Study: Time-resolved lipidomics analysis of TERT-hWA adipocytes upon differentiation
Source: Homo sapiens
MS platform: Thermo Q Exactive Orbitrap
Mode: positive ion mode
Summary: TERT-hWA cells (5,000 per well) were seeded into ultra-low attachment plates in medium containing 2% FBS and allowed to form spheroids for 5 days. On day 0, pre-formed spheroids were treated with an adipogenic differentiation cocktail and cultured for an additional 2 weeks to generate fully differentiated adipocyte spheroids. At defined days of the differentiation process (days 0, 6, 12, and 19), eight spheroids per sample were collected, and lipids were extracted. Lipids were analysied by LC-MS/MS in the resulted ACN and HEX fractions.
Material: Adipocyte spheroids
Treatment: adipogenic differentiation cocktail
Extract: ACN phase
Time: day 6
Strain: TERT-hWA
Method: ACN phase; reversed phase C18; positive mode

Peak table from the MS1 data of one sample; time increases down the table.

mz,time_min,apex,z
378.213,0.32,1.0e4,-
344.316,0.37,1.1e4,-
538.164,0.37,1.0e4,-
315.273,0.41,1.1e4,-
329.325,0.50,1.1e4,-
302.891,0.50,1.0e4,-
257.100,0.55,1.4e4,-
442.754,0.55,1.2e4,-
261.221,0.64,1.0e4,-
355.281,0.81,7.1e4,-
289.141,0.86,1.5e5,-
287.147,0.86,1.4e5,-
311.147,0.86,1.2e5,-
271.115,0.86,1.1e5,-
265.105,0.86,1.1e5,-
325.162,0.86,1.0e5,-
425.215,0.86,8.3e4,-
300.182,0.86,6.8e4,-
305.246,0.86,6.3e4,-
344.208,0.86,5.9e4,-
322.238,0.90,1.5e5,-
294.155,0.90,1.3e5,-
296.243,0.90,1.3e5,-
282.204,0.90,1.3e5,-
297.168,0.90,1.1e5,-
292.212,0.90,1.1e5,-
295.188,0.90,1.1e5,-
286.958,0.90,1.1e5,-
284.961,0.90,1.1e5,-
337.198,0.90,1.1e5,-
313.162,0.90,1.0e5,-
335.183,0.90,8.6e4,-
327.178,0.90,8.2e4,-
311.256,0.90,7.4e4,-
313.235,0.90,6.3e4,-
260.149,0.90,5.9e4,-
309.147,0.90,5.7e4,-
305.172,0.90,5.5e4,-
393.225,0.90,5.4e4,-
257.173,0.95,1.3e5,-
277.085,0.95,1.2e5,-
351.215,0.95,1.0e5,-
263.162,0.95,9.1e4,-
319.188,0.95,6.5e4,-
349.199,0.95,5.4e4,-
333.204,0.95,4.0e4,-
251.163,0.99,1.2e5,-
298.238,0.99,9.1e4,-
275.162,0.99,9.0e4,-
270.206,0.99,7.6e4,-
307.188,0.99,6.9e4,-
345.204,0.99,5.5e4,-
320.189,0.99,3.3e4,-
277.142,1.04,1.3e5,-
272.222,1.04,9.8e4,-
309.204,1.04,9.2e4,-
321.204,1.04,9.0e4,-
255.196,1.04,8.7e4,-
286.238,1.04,8.4e4,-
281.211,1.04,7.3e4,-
335.220,1.04,6.1e4,-
289.178,1.04,6.0e4,-
256.191,1.04,5.4e4,-
328.212,1.04,5.2e4,-
302.233,1.04,4.9e4,-
322.258,1.08,1.2e5,-
616.464,1.08,1.1e5,-
258.207,1.08,9.8e4,-
377.209,1.08,8.2e4,-
316.248,1.08,6.1e4,-
359.219,1.08,5.9e4,-
265.179,1.08,5.9e4,-
284.222,1.08,5.1e4,-
382.296,1.08,4.8e4,-
332.243,1.08,4.7e4,-
319.226,1.08,4.6e4,-
291.194,1.08,4.5e4,-
297.205,1.08,4.4e4,-
285.206,1.08,4.2e4,-
254.212,1.08,3.8e4,-
344.243,1.08,3.8e4,-
336.253,1.08,3.5e4,-
294.264,1.13,1.5e5,-
356.243,1.13,8.2e4,-
346.259,1.13,3.9e4,-
326.232,1.13,3.4e4,-
456.711,1.17,8.2e4,-
398.752,1.17,7.6e4,-
322.223,1.17,7.1e4,-
286.201,1.17,6.4e4,-
354.264,1.17,5.4e4,-
396.755,1.17,5.4e4,-
303.195,1.17,5.2e4,-
514.670,1.17,4.9e4,-
307.226,1.17,3.8e4,-
400.750,1.17,3.6e4,-
356.280,1.22,1.5e5,-
342.264,1.22,1.1e5,-
314.232,1.22,1.1e5,-
340.793,1.22,1.0e5,-
338.796,1.22,9.3e4,-
340.249,1.22,8.2e4,-
269.174,1.22,8.1e4,-
334.295,1.22,8.0e4,-
342.228,1.22,7.6e4,-
329.209,1.22,6.4e4,-
458.708,1.22,5.7e4,-
376.270,1.22,4.3e4,-
308.222,1.22,4.2e4,-
348.254,1.22,3.6e4,-
326.269,1.22,3.3e4,-
277.216,1.22,3.3e4,-
342.790,1.22,2.9e4,-
280.838,1.26,1.2e5,-
352.285,1.26,9.9e4,-
270.243,1.26,8.4e4,-
447.262,1.26,8.3e4,-
375.199,1.26,8.2e4,-
440.264,1.26,6.1e4,-
283.226,1.26,4.3e4,-
292.226,1.26,3.7e4,-
400.270,1.26,3.6e4,-
252.181,1.26,2.8e4,-
315.301,1.26,2.7e4,-
285.185,1.31,1.2e5,-
282.835,1.31,1.0e5,-
294.241,1.31,9.4e4,-
330.264,1.31,7.9e4,-
328.248,1.31,6.9e4,-
257.100,1.31,6.7e4,-
370.259,1.31,6.3e4,-
283.190,1.31,5.5e4,-
257.211,1.31,5.5e4,-
254.248,1.31,5.4e4,-
317.316,1.31,5.3e4,-
408.781,1.31,4.5e4,-
271.170,1.31,4.4e4,-
263.201,1.31,2.9e4,-
317.211,1.31,2.7e4,-
388.269,1.31,2.4e4,-
267.232,1.31,2.4e4,-
338.849,1.31,2.4e4,-
604.791,1.31,2.2e4,-
253.180,1.35,1.5e5,-
325.199,1.35,8.0e4,-
565.354,1.35,8.0e4,2
350.269,1.35,8.0e4,-
348.825,1.35,7.0e4,-
305.211,1.35,6.0e4,-
406.784,1.35,5.1e4,-
295.227,1.35,4.5e4,-
358.295,1.35,4.1e4,-
336.852,1.35,3.1e4,-
543.341,1.40,1.0e5,-
323.221,1.40,8.9e4,-
521.328,1.40,8.7e4,-
376.306,1.40,8.3e4,-
368.280,1.40,7.1e4,-
263.147,1.40,3.4e4,-
343.133,1.40,3.3e4,-
374.254,1.40,2.9e4,-
304.176,1.40,2.3e4,-
337.236,1.44,8.6e4,-
293.210,1.44,8.5e4,-
316.285,1.44,7.6e4,-
364.811,1.44,6.0e4,-
332.259,1.44,5.8e4,-
280.249,1.44,5.5e4,-
346.295,1.44,4.4e4,-
328.285,1.44,3.9e4,-
398.291,1.44,3.9e4,-
420.812,1.44,2.9e4,-
422.770,1.44,2.6e4,-
284.838,1.44,2.0e4,-
266.212,1.49,1.1e5,-
287.201,1.49,7.5e4,-
278.894,1.49,6.9e4,-
350.822,1.49,4.4e4,-
366.301,1.49,3.8e4,-
396.311,1.49,1.9e4,-
384.275,1.53,1.4e5,-
277.180,1.53,1.3e5,-
364.285,1.53,5.9e4,-
271.115,1.53,3.7e4,-
468.260,1.53,2.8e4,-
309.242,1.53,2.5e4,-
253.144,1.53,2.4e4,-
386.291,1.53,2.1e4,-
390.322,1.53,2.1e4,-
258.243,1.53,1.8e4,-
339.217,1.58,1.3e5,-
382.259,1.58,9.2e4,-
271.191,1.58,6.2e4,-
327.157,1.58,6.1e4,-
278.212,1.58,2.9e4,-
476.769,1.58,1.9e4,-
488.798,1.58,1.9e4,-
307.188,1.62,1.2e5,-
378.322,1.62,6.5e4,-
277.163,1.62,2.5e4,-
